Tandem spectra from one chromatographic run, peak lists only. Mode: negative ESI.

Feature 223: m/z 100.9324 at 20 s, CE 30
99.925 / 74
100.925 / 43
100.932 / 100

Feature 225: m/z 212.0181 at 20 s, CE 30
92.049 / 27
136.043 / 19
141.001 / 28
146.096 / 41
148.112 / 100
156.011 / 23

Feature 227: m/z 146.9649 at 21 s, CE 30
82.480 / 90
85.436 / 99
87.116 / 86
91.665 / 93
129.326 / 100

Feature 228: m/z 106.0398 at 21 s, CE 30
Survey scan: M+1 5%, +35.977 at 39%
84.990 / 3
101.003 / 3
106.040 / 100

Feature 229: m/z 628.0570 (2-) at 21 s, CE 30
78.958 / 12
198.917 / 13
240.929 / 15
282.038 / 8
401.998 / 27
424.977 / 15
444.008 / 13
495.019 / 8
585.051 / 14
628.057 / 100

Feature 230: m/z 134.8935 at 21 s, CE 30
99.925 / 2
134.894 / 100

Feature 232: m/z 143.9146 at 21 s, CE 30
94.944 / 100
129.033 / 91

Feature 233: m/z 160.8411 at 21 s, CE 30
160.809 / 1
160.816 / 1
160.841 / 100
160.866 / 1
160.883 / 1

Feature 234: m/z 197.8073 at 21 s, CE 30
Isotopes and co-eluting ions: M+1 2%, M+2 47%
160.841 / 39
162.838 / 100
197.807 / 99

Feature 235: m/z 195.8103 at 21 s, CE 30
160.841 / 100
195.810 / 85

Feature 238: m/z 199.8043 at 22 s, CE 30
78.958 / 6
99.925 / 2
125.000 / 7
126.003 / 5
128.034 / 10
162.838 / 72
164.835 / 66
199.805 / 100

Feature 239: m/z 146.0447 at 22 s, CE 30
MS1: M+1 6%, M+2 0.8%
102.055 / 100
128.034 / 40
146.045 / 24

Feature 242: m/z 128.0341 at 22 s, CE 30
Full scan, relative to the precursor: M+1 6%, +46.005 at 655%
73.011 / 1
82.028 / 2
93.692 / 1
116.491 / 1
128.034 / 100

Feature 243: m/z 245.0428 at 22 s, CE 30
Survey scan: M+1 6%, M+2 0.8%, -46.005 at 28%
78.958 / 26
152.995 / 82
171.006 / 39
245.043 / 100

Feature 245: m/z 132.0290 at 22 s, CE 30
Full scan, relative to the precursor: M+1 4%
71.012 / 12
88.039 / 100
114.018 / 6
115.003 / 26
132.029 / 38

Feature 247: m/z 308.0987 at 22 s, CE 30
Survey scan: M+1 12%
87.007 / 100
98.060 / 12
119.034 / 4
170.045 / 20
308.100 / 5

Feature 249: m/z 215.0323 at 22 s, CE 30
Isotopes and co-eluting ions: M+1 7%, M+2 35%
71.013 / 12
72.022 / 11
89.023 / 43
155.852 / 10
184.199 / 10
215.032 / 100

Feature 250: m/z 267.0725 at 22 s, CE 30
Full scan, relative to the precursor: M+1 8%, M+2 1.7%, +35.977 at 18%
87.008 / 59
129.018 / 14
135.030 / 100
223.170 / 4
267.074 / 79

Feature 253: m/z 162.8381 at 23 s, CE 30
162.797 / 1
162.838 / 100
162.871 / 1
163.112 / 1

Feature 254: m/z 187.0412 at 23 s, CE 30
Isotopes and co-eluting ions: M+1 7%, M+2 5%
71.013 / 1
115.020 / 28
125.096 / 7
187.041 / 100

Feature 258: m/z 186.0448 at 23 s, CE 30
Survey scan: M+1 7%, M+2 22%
71.013 / 1
114.023 / 24
125.096 / 2
186.045 / 100

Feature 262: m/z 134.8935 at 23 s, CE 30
75.007 / 3
92.024 / 6
99.925 / 2
134.894 / 100

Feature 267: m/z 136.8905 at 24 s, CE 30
93.045 / 3
99.925 / 2
136.891 / 100

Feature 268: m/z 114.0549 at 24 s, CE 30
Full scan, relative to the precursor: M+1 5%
71.013 / 3
72.008 / 1
86.024 / 1
114.055 / 100

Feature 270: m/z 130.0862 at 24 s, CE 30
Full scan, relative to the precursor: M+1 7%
71.012 / 1
84.044 / 2
88.039 / 6
128.034 / 12
130.086 / 100

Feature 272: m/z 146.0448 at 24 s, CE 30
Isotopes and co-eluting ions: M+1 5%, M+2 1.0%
102.055 / 100
128.034 / 49
146.045 / 24

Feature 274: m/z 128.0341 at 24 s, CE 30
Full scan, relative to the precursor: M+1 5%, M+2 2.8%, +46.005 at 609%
76.652 / 2
82.028 / 2
114.542 / 2
128.034 / 100

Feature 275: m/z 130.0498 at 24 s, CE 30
71.013 / 5
88.039 / 8
89.013 / 4
128.034 / 49
130.050 / 100

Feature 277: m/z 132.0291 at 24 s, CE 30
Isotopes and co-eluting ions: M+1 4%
72.191 / 100
83.479 / 87

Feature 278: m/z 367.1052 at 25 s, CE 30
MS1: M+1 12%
145.060 / 30
203.081 / 40
214.048 / 34
217.997 / 26
218.017 / 45
225.064 / 100
297.761 / 23

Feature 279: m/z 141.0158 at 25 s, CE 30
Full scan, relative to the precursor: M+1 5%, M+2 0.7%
112.381 / 62
141.016 / 100

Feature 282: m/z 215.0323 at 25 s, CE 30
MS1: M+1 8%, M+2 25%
106.021 / 100
140.434 / 89
147.885 / 94

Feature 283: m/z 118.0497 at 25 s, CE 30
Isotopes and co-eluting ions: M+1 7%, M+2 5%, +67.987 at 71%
72.008 / 41
74.023 / 100
118.050 / 20

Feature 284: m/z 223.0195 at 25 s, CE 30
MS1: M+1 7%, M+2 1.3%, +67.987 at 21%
141.016 / 100

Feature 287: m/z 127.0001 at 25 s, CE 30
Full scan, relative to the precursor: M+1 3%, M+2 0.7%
72.429 / 100

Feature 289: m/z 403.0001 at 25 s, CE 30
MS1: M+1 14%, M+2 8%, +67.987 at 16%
141.016 / 100
223.020 / 4

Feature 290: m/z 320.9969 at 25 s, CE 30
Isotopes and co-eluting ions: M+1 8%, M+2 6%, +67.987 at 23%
141.016 / 100

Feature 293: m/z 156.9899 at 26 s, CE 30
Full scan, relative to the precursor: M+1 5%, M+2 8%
75.027 / 7
89.023 / 100
103.993 / 7

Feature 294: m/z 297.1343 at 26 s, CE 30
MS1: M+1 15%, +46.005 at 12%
71.013 / 30
73.028 / 26
85.028 / 26
97.028 / 11
101.023 / 65
113.023 / 9
115.039 / 7
131.034 / 7
163.060 / 100
297.134 / 32

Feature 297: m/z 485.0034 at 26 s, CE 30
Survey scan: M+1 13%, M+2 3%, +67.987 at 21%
141.016 / 100
223.020 / 11
305.023 / 5

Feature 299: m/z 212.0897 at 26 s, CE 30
92.049 / 28
130.086 / 82
136.043 / 25
141.001 / 33
146.097 / 46
148.112 / 100
156.011 / 22

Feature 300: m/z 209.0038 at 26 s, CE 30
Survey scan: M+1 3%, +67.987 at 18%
127.000 / 100
141.016 / 23

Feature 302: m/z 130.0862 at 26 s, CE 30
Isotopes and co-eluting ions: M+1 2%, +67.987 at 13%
127.000 / 1
128.035 / 2
130.086 / 100

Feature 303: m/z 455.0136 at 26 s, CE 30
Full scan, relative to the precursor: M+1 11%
127.000 / 100
141.016 / 97
209.004 / 11
223.020 / 8
291.008 / 8

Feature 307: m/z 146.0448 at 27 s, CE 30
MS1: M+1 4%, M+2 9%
102.055 / 100
128.034 / 44
146.045 / 23

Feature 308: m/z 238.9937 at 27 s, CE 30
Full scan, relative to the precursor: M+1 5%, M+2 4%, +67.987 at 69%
87.007 / 4
141.016 / 100
161.045 / 10
179.055 / 83

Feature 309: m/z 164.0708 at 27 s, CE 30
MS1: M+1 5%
72.008 / 22
122.035 / 10
147.044 / 100
164.071 / 67

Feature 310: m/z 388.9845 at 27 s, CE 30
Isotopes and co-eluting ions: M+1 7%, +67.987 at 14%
127.000 / 91
141.016 / 100
142.019 / 6
143.020 / 13
209.004 / 5
223.021 / 4

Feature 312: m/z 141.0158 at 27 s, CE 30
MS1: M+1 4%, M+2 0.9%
79.872 / 94
89.258 / 100
96.141 / 74
122.613 / 85

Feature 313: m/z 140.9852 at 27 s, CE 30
71.993 / 99
79.093 / 100
119.189 / 91

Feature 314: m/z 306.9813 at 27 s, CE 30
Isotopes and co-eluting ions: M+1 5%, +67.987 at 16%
127.000 / 100
141.016 / 77
142.019 / 5
143.020 / 23
225.065 / 5

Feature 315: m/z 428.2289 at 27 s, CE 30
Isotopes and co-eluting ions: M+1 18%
130.086 / 100

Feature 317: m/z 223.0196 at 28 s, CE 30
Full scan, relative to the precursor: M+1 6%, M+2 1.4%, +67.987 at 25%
141.016 / 100

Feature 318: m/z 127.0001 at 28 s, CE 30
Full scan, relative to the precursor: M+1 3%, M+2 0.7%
73.629 / 96
94.552 / 100

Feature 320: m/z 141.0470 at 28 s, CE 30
97.299 / 97
106.610 / 90
110.502 / 100
110.639 / 91

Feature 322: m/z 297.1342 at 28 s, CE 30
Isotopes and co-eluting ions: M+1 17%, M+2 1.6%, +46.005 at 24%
71.013 / 25
73.028 / 19
85.028 / 20
97.028 / 8
101.023 / 58
113.023 / 9
115.039 / 6
131.034 / 6
163.060 / 100
297.134 / 37

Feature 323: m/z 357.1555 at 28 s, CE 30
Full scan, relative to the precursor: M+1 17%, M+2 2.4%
71.013 / 12
73.028 / 13
85.028 / 13
97.029 / 6
101.023 / 33
113.023 / 7
115.039 / 5
163.060 / 87
297.134 / 100

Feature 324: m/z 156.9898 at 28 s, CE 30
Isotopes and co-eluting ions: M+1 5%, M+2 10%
89.023 / 100
113.925 / 13

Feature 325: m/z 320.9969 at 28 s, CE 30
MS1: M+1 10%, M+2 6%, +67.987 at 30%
141.016 / 100

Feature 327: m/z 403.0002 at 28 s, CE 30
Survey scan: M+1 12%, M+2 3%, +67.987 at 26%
141.016 / 100
223.019 / 5

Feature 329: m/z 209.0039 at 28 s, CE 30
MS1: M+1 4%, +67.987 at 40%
127.000 / 100
141.016 / 20

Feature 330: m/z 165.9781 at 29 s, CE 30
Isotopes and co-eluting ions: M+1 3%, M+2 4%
102.034 / 1
134.006 / 6
138.055 / 1
165.978 / 100

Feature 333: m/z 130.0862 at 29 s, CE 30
88.043 / 3
89.013 / 7
130.086 / 100

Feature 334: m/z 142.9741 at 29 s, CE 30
114.039 / 82
116.024 / 100

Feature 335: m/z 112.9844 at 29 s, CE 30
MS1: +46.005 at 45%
73.999 / 78
74.977 / 89
83.904 / 84
85.097 / 72
85.892 / 84
86.916 / 80
105.959 / 100
108.004 / 70
111.036 / 75

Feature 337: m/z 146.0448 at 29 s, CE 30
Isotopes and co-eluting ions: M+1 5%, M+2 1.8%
102.055 / 100
128.034 / 55
146.045 / 27

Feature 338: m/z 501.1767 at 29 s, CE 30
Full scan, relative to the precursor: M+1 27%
141.016 / 97
147.185 / 12
161.024 / 12
213.207 / 100

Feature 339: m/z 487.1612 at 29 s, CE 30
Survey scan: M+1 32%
127.000 / 38
141.016 / 85
175.074 / 10
213.204 / 100
232.975 / 11
293.927 / 11
300.744 / 9
304.236 / 9

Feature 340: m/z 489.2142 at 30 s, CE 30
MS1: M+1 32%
146.654 / 62
178.161 / 62
220.744 / 100
229.482 / 51

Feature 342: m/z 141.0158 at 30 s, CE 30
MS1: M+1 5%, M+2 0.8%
70.481 / 100
101.202 / 91
111.729 / 99

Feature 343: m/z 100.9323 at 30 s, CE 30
70.313 / 3
72.497 / 2
79.447 / 2
96.402 / 2
100.932 / 100

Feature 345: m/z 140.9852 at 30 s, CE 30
76.625 / 85
85.377 / 98
88.629 / 91
100.095 / 99
114.278 / 100

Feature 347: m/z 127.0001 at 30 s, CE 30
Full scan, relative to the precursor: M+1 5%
76.913 / 100
91.049 / 99
118.771 / 98

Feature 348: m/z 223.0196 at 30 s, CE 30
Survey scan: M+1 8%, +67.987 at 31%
141.016 / 100
213.289 / 4

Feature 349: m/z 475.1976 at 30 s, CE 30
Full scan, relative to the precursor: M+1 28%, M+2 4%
70.641 / 45
76.167 / 50
99.024 / 49
135.044 / 96
208.746 / 55
218.460 / 100
218.480 / 64
219.304 / 57
230.314 / 57
249.654 / 55

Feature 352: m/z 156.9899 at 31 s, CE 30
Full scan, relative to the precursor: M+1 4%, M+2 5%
89.023 / 100
98.938 / 6
113.925 / 10

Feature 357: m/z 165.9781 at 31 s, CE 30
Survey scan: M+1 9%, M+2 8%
134.006 / 5
138.055 / 1
165.978 / 100

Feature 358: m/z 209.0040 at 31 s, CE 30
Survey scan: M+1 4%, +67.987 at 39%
127.000 / 100
141.016 / 19

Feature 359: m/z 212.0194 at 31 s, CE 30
92.049 / 30
134.027 / 6
136.042 / 20
141.000 / 29
146.096 / 47
148.112 / 100
156.012 / 18

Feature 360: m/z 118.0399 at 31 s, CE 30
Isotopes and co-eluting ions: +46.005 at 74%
74.023 / 33
91.029 / 61
100.925 / 7
118.040 / 100

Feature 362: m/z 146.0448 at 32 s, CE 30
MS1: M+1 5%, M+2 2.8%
102.055 / 100
128.034 / 46
146.045 / 22

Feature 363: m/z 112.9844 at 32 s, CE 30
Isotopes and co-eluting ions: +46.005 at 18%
74.099 / 93
75.008 / 98
78.906 / 94
81.107 / 99
82.994 / 100
83.927 / 95
90.992 / 88
91.064 / 95
103.985 / 84
106.910 / 92

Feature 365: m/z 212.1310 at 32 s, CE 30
92.049 / 29
136.042 / 19
141.001 / 33
146.096 / 46
148.112 / 100
156.011 / 22

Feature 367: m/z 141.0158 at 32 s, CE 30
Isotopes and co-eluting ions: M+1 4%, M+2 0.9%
73.310 / 98
79.958 / 96
95.987 / 99
105.181 / 99
106.404 / 100

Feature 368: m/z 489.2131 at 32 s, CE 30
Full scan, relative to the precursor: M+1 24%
85.978 / 11
149.060 / 100
215.990 / 55
238.291 / 10
239.115 / 11
302.855 / 12
429.193 / 43

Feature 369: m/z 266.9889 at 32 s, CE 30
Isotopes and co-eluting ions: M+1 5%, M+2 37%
79.956 / 1
108.020 / 6
155.988 / 4
220.223 / 1
266.989 / 100

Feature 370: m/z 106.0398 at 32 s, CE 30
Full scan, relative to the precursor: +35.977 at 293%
77.439 / 2
79.029 / 3
90.008 / 4
95.205 / 2
106.040 / 100

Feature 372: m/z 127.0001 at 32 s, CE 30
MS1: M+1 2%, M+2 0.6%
85.947 / 100

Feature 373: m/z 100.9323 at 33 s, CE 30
83.923 / 2
100.932 / 100

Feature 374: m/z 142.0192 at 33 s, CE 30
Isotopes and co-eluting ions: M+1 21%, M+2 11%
71.680 / 64
115.029 / 100
129.001 / 58

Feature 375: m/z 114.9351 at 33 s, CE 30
97.118 / 1
103.057 / 2
109.050 / 1
114.935 / 100

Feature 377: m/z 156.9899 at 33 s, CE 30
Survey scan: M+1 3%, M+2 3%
89.023 / 100
98.938 / 17
113.925 / 61
114.932 / 4
130.040 / 12

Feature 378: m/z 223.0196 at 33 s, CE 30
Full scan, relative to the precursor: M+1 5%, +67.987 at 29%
141.016 / 100

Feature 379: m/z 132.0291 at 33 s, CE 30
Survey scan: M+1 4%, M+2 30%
77.013 / 19
88.039 / 100
91.029 / 18
115.003 / 26
132.029 / 19

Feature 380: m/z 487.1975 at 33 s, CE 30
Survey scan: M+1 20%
96.340 / 58
105.211 / 64
125.459 / 56
161.906 / 57
165.620 / 54
220.734 / 100
276.137 / 78
346.846 / 72

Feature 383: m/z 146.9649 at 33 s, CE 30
70.937 / 46
89.023 / 45
103.058 / 100
129.038 / 44

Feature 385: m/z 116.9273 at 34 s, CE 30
73.028 / 4
90.008 / 2
99.925 / 22
116.927 / 100

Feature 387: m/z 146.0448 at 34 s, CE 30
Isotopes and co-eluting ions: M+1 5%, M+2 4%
102.055 / 100
128.034 / 47
146.045 / 25

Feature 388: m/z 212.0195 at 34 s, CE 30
92.049 / 27
134.027 / 6
136.043 / 22
141.000 / 29
146.097 / 46
148.112 / 100
156.011 / 22

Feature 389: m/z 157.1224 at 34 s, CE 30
89.013 / 1
89.023 / 8
91.029 / 1
93.053 / 1
98.938 / 5
113.925 / 15
114.933 / 2
116.024 / 2
130.040 / 3
157.122 / 100

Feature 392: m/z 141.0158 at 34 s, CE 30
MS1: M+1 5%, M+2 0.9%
71.813 / 92
73.311 / 100
82.218 / 87
136.215 / 97

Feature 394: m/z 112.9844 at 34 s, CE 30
88.633 / 100
108.291 / 93

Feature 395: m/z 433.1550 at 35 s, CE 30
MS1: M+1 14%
78.958 / 11
205.159 / 100
226.987 / 46
433.154 / 24

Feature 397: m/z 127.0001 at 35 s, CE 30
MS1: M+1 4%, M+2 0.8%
81.444 / 92
94.439 / 92
116.004 / 100

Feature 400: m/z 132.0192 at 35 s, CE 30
71.012 / 6
77.013 / 9
88.039 / 100
91.029 / 7
115.003 / 29

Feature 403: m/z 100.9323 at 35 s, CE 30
79.789 / 1
100.932 / 100

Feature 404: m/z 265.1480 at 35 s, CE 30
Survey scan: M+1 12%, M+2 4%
96.959 / 34
265.148 / 100

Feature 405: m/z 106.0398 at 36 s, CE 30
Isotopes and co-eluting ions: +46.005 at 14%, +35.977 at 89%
73.701 / 3
90.008 / 3
106.040 / 100

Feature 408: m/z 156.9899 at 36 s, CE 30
89.013 / 4
89.023 / 22
91.029 / 5
93.053 / 6
98.938 / 40
113.096 / 4
113.925 / 100
114.933 / 11
116.024 / 7
130.040 / 12

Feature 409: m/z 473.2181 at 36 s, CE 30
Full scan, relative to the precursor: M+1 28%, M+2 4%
76.434 / 11
93.356 / 13
206.380 / 13
213.392 / 25
213.416 / 100
393.429 / 11

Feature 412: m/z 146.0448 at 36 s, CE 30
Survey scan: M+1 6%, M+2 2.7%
102.055 / 100
128.034 / 49
146.045 / 29

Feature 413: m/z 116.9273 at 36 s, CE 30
73.028 / 5
90.008 / 1
99.925 / 23
116.927 / 100

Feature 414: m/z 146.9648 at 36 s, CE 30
70.026 / 48
84.082 / 54
103.058 / 100
129.038 / 48

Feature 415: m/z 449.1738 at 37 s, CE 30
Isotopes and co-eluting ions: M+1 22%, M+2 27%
151.360 / 56
183.279 / 53
194.807 / 53
220.733 / 100
264.864 / 61

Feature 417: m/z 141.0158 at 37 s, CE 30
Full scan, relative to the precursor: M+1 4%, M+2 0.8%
88.088 / 85
89.985 / 84
93.897 / 100
98.053 / 83
105.036 / 84
105.994 / 88
120.893 / 88
120.995 / 86
130.118 / 90
139.027 / 87

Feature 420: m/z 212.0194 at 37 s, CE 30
92.049 / 30
134.027 / 5
136.043 / 22
141.000 / 33
146.096 / 45
148.112 / 100
156.012 / 19

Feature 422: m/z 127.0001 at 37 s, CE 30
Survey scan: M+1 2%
108.939 / 100

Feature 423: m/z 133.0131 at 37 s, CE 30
71.013 / 45
72.992 / 9
115.003 / 100
133.014 / 31

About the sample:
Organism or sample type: Homo sapiens
Mass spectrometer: Thermo Q Exactive HF hybrid Orbitrap
Sample: material: iPSC-derived cardiomyocytes; method: reversed phase C18, negative mode; genotype: HADHA mutant; mass range: lowmz; treatment: fatty acid supplementation; time: 12 days
Title: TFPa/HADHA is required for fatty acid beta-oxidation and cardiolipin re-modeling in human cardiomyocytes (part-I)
